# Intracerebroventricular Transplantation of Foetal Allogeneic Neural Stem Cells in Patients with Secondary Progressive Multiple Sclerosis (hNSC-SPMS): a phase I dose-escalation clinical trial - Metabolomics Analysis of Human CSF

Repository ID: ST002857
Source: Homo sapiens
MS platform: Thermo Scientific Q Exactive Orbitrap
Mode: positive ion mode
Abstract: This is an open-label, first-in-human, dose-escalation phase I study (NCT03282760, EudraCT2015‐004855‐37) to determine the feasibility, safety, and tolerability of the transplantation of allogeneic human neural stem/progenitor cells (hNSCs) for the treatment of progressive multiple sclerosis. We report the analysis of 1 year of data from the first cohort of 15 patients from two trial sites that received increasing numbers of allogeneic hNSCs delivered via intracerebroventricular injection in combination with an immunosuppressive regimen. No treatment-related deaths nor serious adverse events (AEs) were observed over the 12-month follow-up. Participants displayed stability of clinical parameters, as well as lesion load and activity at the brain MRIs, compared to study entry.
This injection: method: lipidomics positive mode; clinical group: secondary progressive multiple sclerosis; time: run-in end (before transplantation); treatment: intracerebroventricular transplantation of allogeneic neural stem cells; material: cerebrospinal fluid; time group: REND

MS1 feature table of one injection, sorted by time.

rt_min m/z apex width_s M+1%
0.51 180.978 6.6e4 64 -
0.51 535.001 5.4e4 20 -
0.51 337.075 3.4e4 8 -
0.51 696.957 3.4e4 8 -
0.53 344.142 1.5e5 8 -
0.53 195.087 3.2e4 41 -
0.55 353.070 1.2e5 8 -
0.55 192.138 6.1e4 6 -
0.55 370.995 5.6e4 20 -
0.55 617.004 4.0e4 13 -
0.57 281.952 6.0e4 45 -
0.57 198.989 5.0e4 42 -
0.57 527.960 2.9e4 12 -
0.57 251.149 2.7e4 10 -
0.57 184.133 2.2e4 10 -
0.59 225.148 8.4e4 8 -
0.59 363.955 7.6e4 34 -
0.59 277.176 4.3e4 25 -
0.59 154.084 3.0e4 17 -
0.59 140.068 2.8e4 9 -
0.59 186.149 2.6e4 12 -
0.59 263.985 2.1e4 30 -
0.61 426.987 2.1e5 27 -
0.61 355.028 1.6e5 8 -
0.61 288.992 1.4e5 35 -
0.61 206.027 1.3e5 45 -
0.61 361.036 9.7e4 9 -
0.61 452.998 8.6e4 22 -
0.61 183.011 5.2e4 44 -
0.61 505.198 4.2e4 9 -
0.61 445.958 2.9e4 12 -
0.61 206.989 2.5e4 10 -
0.64 429.047 2.6e5 6 31
0.64 241.036 8.3e4 46 -
0.64 362.957 4.7e4 39 -
0.64 435.055 3.7e4 5 -
0.64 350.209 2.7e4 8 -
0.64 197.128 2.5e4 10 -
0.64 595.010 2.1e4 8 -
0.66 345.046 1.9e5 8 25
